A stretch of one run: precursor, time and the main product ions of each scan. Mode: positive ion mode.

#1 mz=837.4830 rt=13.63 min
(101.1005, 6)
(357.0825, 5)
(372.1001, 6)
(446.1187, 6)
(453.3362, 6)
(503.0805, 7)
(514.3370, 6)
(516.2705, 12)
(547.4742, 6)
(649.4331, 7)
(697.9308, 12)
(746.4774, 5)
(757.4761, 6)
(819.6197, 5)
(820.5550, 5)
(829.9066, 9)
(837.4933, 100)

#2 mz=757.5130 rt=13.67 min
(146.1133, 23)
(200.1097, 28)
(221.0873, 59)
(276.2039, 38)
(281.0519, 82)
(339.2366, 27)
(355.0889, 20)
(377.2555, 23)
(413.3083, 21)
(429.0827, 22)
(430.1061, 20)
(458.8074, 32)
(504.1011, 41)
(532.1661, 57)
(554.8610, 21)
(695.5345, 100)
(711.5276, 21)
(713.5308, 22)

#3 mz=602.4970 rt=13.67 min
(124.0919, 100)
(168.0645, 63)
(379.2502, 80)
(455.3087, 54)
(524.3710, 77)
(563.1224, 51)
(585.3992, 57)
(587.4184, 66)

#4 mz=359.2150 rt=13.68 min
(88.0202, 32)
(116.0508, 100)
(116.0593, 49)
(117.0540, 43)
(137.0235, 40)
(146.0996, 53)
(154.0240, 29)
(175.1012, 37)
(207.1121, 32)
(225.1291, 46)

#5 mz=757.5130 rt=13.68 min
(221.0843, 4)
(262.1801, 9)
(270.9538, 3)
(281.0444, 12)
(282.0596, 7)
(341.0075, 4)
(369.1288, 7)
(385.3224, 4)
(408.9348, 4)
(415.0302, 4)
(429.0842, 4)
(487.0732, 5)
(490.0667, 9)
(628.5330, 4)
(702.3205, 4)
(725.3832, 4)
(730.4305, 6)
(757.5212, 100)

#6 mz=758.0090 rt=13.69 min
(110.1052, 31)
(147.0654, 23)
(171.0790, 26)
(205.1375, 25)
(221.0778, 49)
(281.0504, 100)
(341.0162, 23)
(355.0657, 22)
(415.0470, 24)
(416.0348, 53)
(503.1319, 23)
(616.3346, 23)
(617.5364, 24)
(623.4756, 26)
(675.9900, 25)
(712.2773, 25)
(716.9955, 32)
(757.9985, 100)

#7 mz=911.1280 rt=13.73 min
(341.7949, 21)
(379.8416, 8)
(469.4853, 8)
(487.1220, 8)
(627.5239, 8)
(656.9571, 7)
(683.4165, 7)
(710.5607, 11)
(875.6780, 8)
(911.1265, 100)

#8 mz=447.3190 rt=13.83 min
(71.0557, 7)
(95.0859, 5)
(121.0286, 8)
(142.1242, 5)
(147.0600, 6)
(149.0234, 100)
(150.0224, 6)
(191.0057, 6)
(207.0284, 13)
(208.0396, 8)
(273.0923, 6)
(278.0851, 6)
(298.2302, 11)
(327.3056, 9)
(341.0098, 7)
(343.0134, 12)
(344.0368, 12)
(387.1578, 6)

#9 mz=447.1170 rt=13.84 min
(129.0719, 11)
(145.1008, 8)
(147.0674, 14)
(148.0695, 9)
(149.0213, 100)
(149.0293, 34)
(150.0310, 10)
(207.0271, 8)
(208.0424, 8)
(211.0314, 9)
(307.3139, 9)
(325.9934, 7)
(327.0091, 8)
(341.0170, 14)
(343.0157, 17)
(343.2681, 7)
(350.1602, 10)
(402.1824, 9)

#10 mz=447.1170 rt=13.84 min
(73.0463, 3)
(82.0729, 3)
(110.0989, 3)
(112.1127, 4)
(121.0346, 5)
(144.0904, 4)
(147.0612, 8)
(148.0649, 4)
(149.0263, 100)
(207.0314, 16)
(217.1320, 7)
(326.9922, 3)
(341.0111, 3)
(342.0136, 3)
(343.0140, 14)
(344.0113, 7)
(361.1293, 4)
(406.4006, 3)

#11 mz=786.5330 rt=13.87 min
(286.2461, 7)
(291.2047, 3)
(313.2757, 3)
(337.2759, 3)
(416.4114, 3)
(431.1933, 4)
(535.0634, 4)
(537.4731, 4)
(559.8101, 3)
(675.4028, 3)
(704.9570, 3)
(759.5559, 7)
(786.5380, 100)

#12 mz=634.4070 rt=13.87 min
(135.0859, 49)
(146.0989, 39)
(178.1743, 69)
(216.1413, 37)
(233.1521, 41)
(233.1738, 51)
(319.9276, 90)
(339.1231, 59)
(345.3082, 43)
(387.1703, 59)
(555.3397, 41)
(593.4014, 49)
(607.3613, 100)

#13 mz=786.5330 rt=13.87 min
(312.2735, 85)
(342.3554, 72)
(347.1591, 50)
(353.2585, 60)
(359.1659, 45)
(377.3336, 47)
(385.0713, 50)
(463.2505, 95)
(612.4543, 47)
(614.4850, 45)
(665.5131, 50)
(714.5487, 100)
(730.4437, 45)
(771.8173, 85)

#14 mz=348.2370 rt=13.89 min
(121.0698, 39)
(221.1268, 49)
(234.1246, 41)
(243.9778, 100)
(248.1422, 39)
(257.0779, 39)
(292.1879, 37)
(306.2205, 37)

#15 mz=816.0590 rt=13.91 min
(76.9699, 1)
(107.9614, 1)
(110.1046, 1)
(111.1198, 4)
(356.0627, 1)
(422.8884, 2)
(447.3515, 1)
(475.0138, 1)
(557.2505, 1)
(647.4667, 1)
(680.5544, 1)
(722.7767, 1)
(774.9569, 1)
(814.1857, 1)
(816.0619, 100)

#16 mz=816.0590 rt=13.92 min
(283.0509, 1)
(364.2795, 1)
(394.3107, 1)
(401.0823, 1)
(559.4180, 1)
(560.3228, 1)
(562.3672, 1)
(563.0920, 1)
(651.5144, 1)
(671.4975, 1)
(716.8099, 1)
(717.3210, 1)
(743.5648, 1)
(814.4322, 2)
(816.0642, 100)

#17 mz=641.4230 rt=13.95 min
(141.1704, 46)
(189.8609, 39)
(198.1236, 41)
(255.1917, 100)
(353.3371, 41)
(415.2575, 43)
(472.1773, 39)
(513.2139, 39)
(582.1712, 39)

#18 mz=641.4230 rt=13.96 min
(133.0828, 41)
(239.1470, 48)
(271.1538, 39)
(432.3148, 100)
(434.2009, 46)
(463.9576, 46)
(518.4725, 48)
(532.3313, 43)
(541.0215, 85)
(561.3521, 46)

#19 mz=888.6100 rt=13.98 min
(59.0509, 20)
(93.0674, 12)
(198.1264, 11)
(282.0494, 12)
(564.9256, 13)
(684.8185, 11)
(711.2920, 15)
(798.8507, 12)
(802.6779, 20)
(829.6452, 37)
(834.0993, 16)
(844.9996, 11)
(847.5691, 24)
(848.9907, 11)
(888.6196, 100)

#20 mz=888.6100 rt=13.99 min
(133.1000, 34)
(253.2786, 34)
(273.2224, 100)
(454.8136, 31)
(461.9560, 30)
(467.7951, 28)
(585.2837, 33)
(704.5405, 30)
(805.4832, 28)
(826.3557, 31)
(846.8667, 31)

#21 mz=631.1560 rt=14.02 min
(64.9799, 44)
(122.1008, 46)
(283.2548, 49)
(313.2643, 54)
(348.3080, 63)
(356.0729, 49)
(389.2398, 49)
(390.2195, 56)
(447.3082, 68)
(573.4569, 100)

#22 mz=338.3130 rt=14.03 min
(56.0543, 24)
(71.0816, 20)
(83.0879, 31)
(93.0733, 23)
(105.0684, 25)
(123.1218, 100)
(128.1067, 20)
(149.0599, 37)
(162.9628, 23)
(183.0761, 23)
(196.1115, 37)
(220.0531, 31)
(298.3047, 20)
(321.1274, 49)

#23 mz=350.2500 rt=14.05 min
(95.0838, 44)
(111.0253, 37)
(151.0742, 60)
(178.0948, 40)
(194.0960, 37)
(196.1141, 42)
(205.0868, 98)
(221.1242, 50)
(238.1568, 40)
(249.1131, 100)
(263.1277, 50)
(268.3025, 60)
(277.1319, 46)
(279.1539, 67)
(279.1893, 44)
(287.2052, 50)
(305.1724, 90)
(332.1916, 56)

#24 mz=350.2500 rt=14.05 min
(149.0553, 41)
(182.1076, 41)
(223.1315, 78)
(253.0879, 41)
(263.1361, 39)
(273.1586, 37)
(277.1461, 100)
(278.1515, 41)
(278.1867, 41)
(292.1656, 39)
(295.2368, 49)

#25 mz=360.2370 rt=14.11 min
(107.0521, 56)
(116.0553, 46)
(161.0150, 54)
(188.0035, 100)
(215.0937, 46)
(319.0662, 85)
(360.2391, 51)

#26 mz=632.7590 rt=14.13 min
(107.9574, 51)
(195.0984, 56)
(287.1646, 51)
(293.0827, 59)
(328.3126, 59)
(376.2248, 77)
(408.7484, 100)
(461.4041, 51)
(551.9551, 54)
(560.2717, 67)
(607.3829, 69)
(615.3710, 46)

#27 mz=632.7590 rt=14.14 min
(107.9746, 43)
(177.1698, 46)
(215.0697, 39)
(285.0899, 33)
(297.0349, 48)
(374.3040, 37)
(388.2386, 33)
(402.3814, 100)
(439.3749, 94)
(452.2441, 83)
(473.3844, 76)
(503.4037, 54)
(504.3134, 44)
(519.8441, 61)
(582.3489, 33)
(593.4753, 63)

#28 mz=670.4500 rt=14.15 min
(98.9312, 68)
(117.0944, 100)
(175.1270, 59)
(231.0668, 65)
(316.2229, 59)
(356.0550, 53)
(430.0958, 59)
(543.3671, 53)
(633.5001, 79)
(653.5803, 68)

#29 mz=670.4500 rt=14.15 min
(133.0861, 51)
(341.0038, 30)
(356.0741, 62)
(559.3566, 38)
(613.5474, 41)
(624.3757, 100)
(634.5145, 70)
(640.4196, 48)
(657.9975, 30)

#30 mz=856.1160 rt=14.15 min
(117.0884, 45)
(244.1570, 43)
(244.1638, 76)
(309.1665, 100)
(331.2289, 38)
(376.0945, 40)
(433.0871, 62)
(621.4147, 43)
(698.1332, 43)
(737.4987, 51)
(783.8829, 64)
(819.6475, 51)
(829.5800, 55)
(830.5197, 49)
(838.6245, 51)
(840.2184, 43)

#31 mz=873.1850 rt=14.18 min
(198.1292, 4)
(311.8504, 3)
(385.2303, 3)
(483.3160, 3)
(584.4935, 3)
(590.8953, 4)
(649.6505, 4)
(790.9752, 5)
(811.5961, 6)
(873.1734, 100)

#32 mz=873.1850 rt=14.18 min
(124.0877, 6)
(151.0591, 7)
(159.1495, 8)
(371.3771, 6)
(739.2822, 10)
(789.6456, 6)
(800.5472, 6)
(823.5477, 6)
(827.5942, 6)
(827.6398, 10)
(832.9835, 9)
(873.1899, 100)

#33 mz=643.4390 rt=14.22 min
(89.0646, 56)
(133.0828, 83)
(280.9862, 31)
(415.2404, 25)
(430.8527, 54)
(459.2816, 31)
(459.3004, 100)

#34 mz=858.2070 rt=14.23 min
(117.0932, 2)
(217.1205, 1)
(371.1053, 2)
(441.3000, 2)
(536.7958, 1)
(585.4666, 1)
(621.4355, 1)
(637.4023, 2)
(688.1211, 1)
(696.6201, 7)
(700.4371, 1)
(732.9577, 1)
(818.9099, 1)
(826.4443, 2)
(829.6047, 3)
(851.8491, 5)
(852.0059, 1)
(858.2066, 100)

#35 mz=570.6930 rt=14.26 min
(89.0579, 75)
(133.0928, 100)
(158.0972, 30)
(285.0715, 37)
(299.3065, 35)
(343.2164, 29)
(371.2259, 65)
(429.2793, 35)
(451.4637, 29)
(469.1936, 38)
(566.3342, 54)

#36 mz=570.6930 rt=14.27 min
(100.1151, 33)
(123.0888, 72)
(133.0831, 72)
(133.0896, 100)
(159.0036, 35)
(177.1205, 37)
(183.1736, 44)
(202.0430, 31)
(317.1376, 80)
(372.2260, 42)
(431.3308, 31)
(453.2370, 42)
(467.9130, 31)
(489.9423, 37)
(551.0396, 65)
(553.4935, 35)
(562.7748, 33)

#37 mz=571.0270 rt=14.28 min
(89.0616, 86)
(133.0867, 51)
(134.0916, 71)
(137.1391, 51)
(188.1151, 51)
(317.1703, 69)
(371.2284, 100)
(372.2390, 57)
(423.2193, 51)
(425.7479, 57)
(444.0919, 51)

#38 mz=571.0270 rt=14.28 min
(133.0899, 44)
(221.1328, 36)
(261.1550, 38)
(282.9986, 92)
(283.1799, 100)
(319.1951, 38)
(389.1577, 40)
(406.1311, 42)
(430.2261, 40)
(431.8958, 70)
(531.5010, 40)
(552.4760, 36)
(554.3594, 36)

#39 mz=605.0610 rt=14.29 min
(175.1484, 13)
(263.9066, 12)
(321.0899, 14)
(325.2133, 13)
(437.2102, 12)
(525.4008, 14)
(559.4974, 12)
(605.0688, 100)

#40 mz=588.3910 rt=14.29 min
(279.1905, 28)
(350.2128, 41)
(380.2492, 31)
(409.7750, 73)
(439.2968, 100)
(463.2033, 38)
(468.3155, 34)
(482.9674, 31)
(496.8375, 38)
(503.1255, 28)
(519.2888, 31)
(571.3904, 28)

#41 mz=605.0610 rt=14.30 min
(222.1498, 41)
(267.1246, 47)
(343.3201, 37)
(343.6847, 45)
(382.3391, 43)
(387.3548, 47)
(437.2403, 37)
(470.1207, 63)
(473.4050, 100)
(561.2979, 57)

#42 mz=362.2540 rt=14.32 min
(189.0556, 69)
(193.0078, 59)
(212.1438, 78)
(217.0978, 84)
(257.9589, 56)
(266.7649, 56)
(277.1660, 100)
(313.1723, 62)
(319.1494, 75)
(322.1199, 56)
(327.0765, 66)
(345.2941, 56)

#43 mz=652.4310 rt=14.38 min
(93.0728, 100)
(363.2393, 33)
(364.0574, 31)
(546.3649, 38)
(561.3677, 62)
(604.4175, 50)
(607.3852, 34)

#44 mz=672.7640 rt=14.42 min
(127.0563, 80)
(250.1475, 54)
(262.2730, 86)
(371.2242, 100)
(390.2622, 51)
(413.2893, 69)
(458.4686, 63)
(590.9514, 51)
(612.4184, 54)
(638.7461, 60)

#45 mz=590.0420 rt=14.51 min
(347.1501, 20)
(375.1572, 15)
(389.2867, 17)
(495.5693, 17)
(508.9920, 17)
(563.5044, 15)
(585.3679, 100)

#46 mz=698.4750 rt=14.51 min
(133.0827, 13)
(349.2118, 19)
(439.3132, 17)
(495.1930, 16)
(542.3855, 15)
(542.6748, 15)
(544.2908, 14)
(561.3670, 12)
(657.9755, 12)
(682.3589, 12)
(698.4709, 100)

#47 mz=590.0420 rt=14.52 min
(183.0550, 41)
(209.1123, 59)
(283.2692, 61)
(294.1921, 67)
(309.1067, 47)
(318.2186, 43)
(349.2050, 57)
(435.3041, 43)
(452.5529, 100)

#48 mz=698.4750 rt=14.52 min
(157.1039, 42)
(228.1323, 24)
(269.1404, 23)
(310.2109, 24)
(311.2869, 23)
(459.3052, 34)
(607.5922, 40)
(613.4976, 23)
(625.4080, 100)
(660.5300, 30)

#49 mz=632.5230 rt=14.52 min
(116.1140, 38)
(121.0993, 58)
(213.1621, 42)
(360.2157, 40)
(381.1942, 100)
(386.1810, 98)
(518.3033, 69)
(587.4551, 38)
(591.4669, 48)
(596.4445, 42)
(632.5286, 44)

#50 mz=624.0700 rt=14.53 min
(280.9583, 45)
(323.1096, 38)
(392.2952, 40)
(479.4718, 43)
(562.4874, 100)
(584.0630, 57)
(588.5333, 51)

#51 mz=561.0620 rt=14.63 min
(108.0539, 54)
(115.9609, 86)
(177.0587, 71)
(184.1151, 57)
(225.8819, 54)
(236.9716, 57)
(238.9983, 51)
(243.2092, 100)
(291.1540, 69)
(293.0299, 57)

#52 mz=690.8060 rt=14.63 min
(254.1615, 39)
(321.3443, 35)
(415.1914, 37)
(438.7827, 100)
(664.4264, 35)

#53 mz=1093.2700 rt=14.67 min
(333.0795, 41)
(415.0776, 61)
(516.8975, 41)
(806.1599, 81)
(972.9333, 75)
(986.0325, 28)
(1015.3783, 100)

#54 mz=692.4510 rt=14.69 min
(228.9572, 49)
(275.0036, 49)
(356.2133, 57)
(392.0294, 49)
(430.0797, 49)
(497.3435, 92)
(587.9339, 68)
(633.4452, 49)
(657.5471, 100)

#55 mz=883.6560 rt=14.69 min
(189.0487, 8)
(351.1362, 6)
(482.1434, 8)
(499.3050, 6)
(591.4416, 8)
(614.6312, 6)
(713.7119, 6)
(820.3160, 14)
(855.6811, 6)
(856.4966, 8)
(883.6561, 100)

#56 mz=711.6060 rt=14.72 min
(164.0072, 40)
(314.9247, 40)
(346.0729, 42)
(389.2265, 100)
(466.8013, 46)
(473.9182, 60)
(475.9205, 38)
(574.2535, 86)
(652.3799, 50)
(711.6147, 36)

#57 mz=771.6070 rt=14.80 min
(147.0616, 7)
(271.2393, 5)
(295.9761, 5)
(464.3126, 7)
(488.3344, 6)
(517.8997, 5)
(771.6178, 100)

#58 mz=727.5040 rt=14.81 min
(262.1784, 18)
(262.1878, 7)
(276.1880, 8)
(376.3156, 5)
(470.8416, 5)
(471.1945, 10)
(613.1003, 6)
(620.4840, 12)
(665.3754, 11)
(686.4545, 14)
(687.4483, 5)
(727.5046, 100)

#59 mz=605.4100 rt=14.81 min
(191.1378, 69)
(307.1521, 62)
(369.0533, 62)
(426.2863, 83)
(438.2427, 69)
(443.2482, 69)
(468.0993, 76)
(479.3016, 100)
(578.3600, 90)

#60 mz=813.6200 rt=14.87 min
(383.0237, 4)
(587.0433, 8)
(729.4437, 6)
(747.3277, 6)
(783.0195, 6)
(813.6207, 100)

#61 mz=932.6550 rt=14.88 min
(167.0279, 50)
(260.1776, 100)
(512.3954, 45)
(633.4712, 57)
(637.3859, 65)
(644.9311, 85)
(649.0575, 47)
(768.0341, 90)
(790.4872, 45)
(930.0893, 45)

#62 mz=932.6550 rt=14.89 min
(788.9971, 11)
(876.6820, 8)
(897.4195, 9)
(932.6548, 100)

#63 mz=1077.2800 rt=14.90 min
(373.1083, 63)
(447.1255, 55)
(483.3701, 53)
(587.4360, 66)
(779.0087, 53)
(794.1959, 47)
(800.6985, 74)
(990.9849, 89)
(993.6150, 100)

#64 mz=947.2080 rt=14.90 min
(266.8798, 5)
(650.4965, 11)
(746.6272, 5)
(778.4226, 5)
(784.5493, 6)
(872.6083, 11)
(882.9539, 6)
(912.2959, 7)
(947.2138, 100)

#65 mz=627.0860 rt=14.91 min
(101.0958, 42)
(145.0966, 40)
(222.1249, 37)
(231.1678, 94)
(245.0786, 100)
(335.1188, 48)
(411.2414, 79)
(455.0180, 35)
(490.5411, 65)
(497.8319, 38)
(518.4239, 54)
(525.3499, 40)
(544.9517, 35)
(545.3505, 38)
(601.0861, 42)
(609.4434, 81)
(625.3832, 38)

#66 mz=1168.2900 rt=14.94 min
(495.3536, 57)
(743.9034, 66)
(750.3082, 60)
(779.5058, 100)
(932.2124, 74)
(1053.6525, 91)
(1055.7230, 51)

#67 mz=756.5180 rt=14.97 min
(115.0813, 19)
(117.0886, 17)
(281.0453, 11)
(281.0546, 10)
(355.0776, 14)
(429.0709, 11)
(436.1634, 12)
(450.8123, 12)
(503.1108, 39)
(559.1427, 14)
(559.9187, 13)
(601.3776, 15)
(711.2079, 11)
(715.0555, 10)
(756.5250, 100)

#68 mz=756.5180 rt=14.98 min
(186.1188, 5)
(207.0357, 26)
(221.0919, 9)
(281.0570, 21)
(335.0507, 6)
(355.0762, 11)
(429.0894, 21)
(503.1160, 6)
(508.9765, 6)
(553.4922, 6)
(590.6119, 10)
(628.5441, 6)
(653.7586, 6)
(683.4041, 16)
(728.5137, 7)
(756.5253, 100)

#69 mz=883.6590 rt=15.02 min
(319.1067, 6)
(564.9481, 8)
(604.5200, 12)
(681.0340, 13)
(689.1665, 6)
(770.6770, 10)
(786.1113, 6)
(795.5673, 8)
(839.4766, 9)
(852.3204, 11)
(862.2050, 5)
(867.1183, 8)
(883.6639, 100)

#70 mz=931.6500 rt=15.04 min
(369.2147, 4)
(377.2771, 4)
(429.2829, 3)
(732.8328, 4)
(780.0305, 6)
(887.6846, 3)
(889.5563, 4)
(914.8925, 4)
(931.6385, 100)

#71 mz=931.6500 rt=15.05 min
(552.4685, 4)
(635.3608, 6)
(754.9462, 3)
(779.0449, 7)
(859.0742, 4)
(885.3198, 3)
(918.8523, 3)
(931.6411, 100)

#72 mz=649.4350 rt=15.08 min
(208.8898, 23)
(222.1190, 33)
(241.2047, 23)
(255.2387, 21)
(261.1310, 24)
(270.2528, 24)
(283.1785, 100)
(317.0965, 41)
(333.2488, 60)
(382.1989, 41)
(391.1927, 21)
(431.9557, 31)
(541.5295, 27)
(568.9855, 24)

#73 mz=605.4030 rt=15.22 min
(133.0852, 84)
(147.0005, 61)
(213.9979, 61)
(238.1901, 65)
(239.1525, 61)
(285.0734, 65)
(329.7798, 74)
(339.1913, 100)
(411.0128, 65)
(462.3750, 71)
(502.0945, 65)
(522.2574, 84)
(569.5306, 58)

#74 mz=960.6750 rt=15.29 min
(404.9778, 12)
(489.7207, 14)
(631.8110, 13)
(747.2101, 13)
(778.8637, 11)
(817.1431, 28)
(877.7182, 12)
(920.9252, 12)
(932.5374, 10)
(960.6727, 100)

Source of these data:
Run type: blank
Data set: CoverCrop RootExudates LCMS/MS DDA
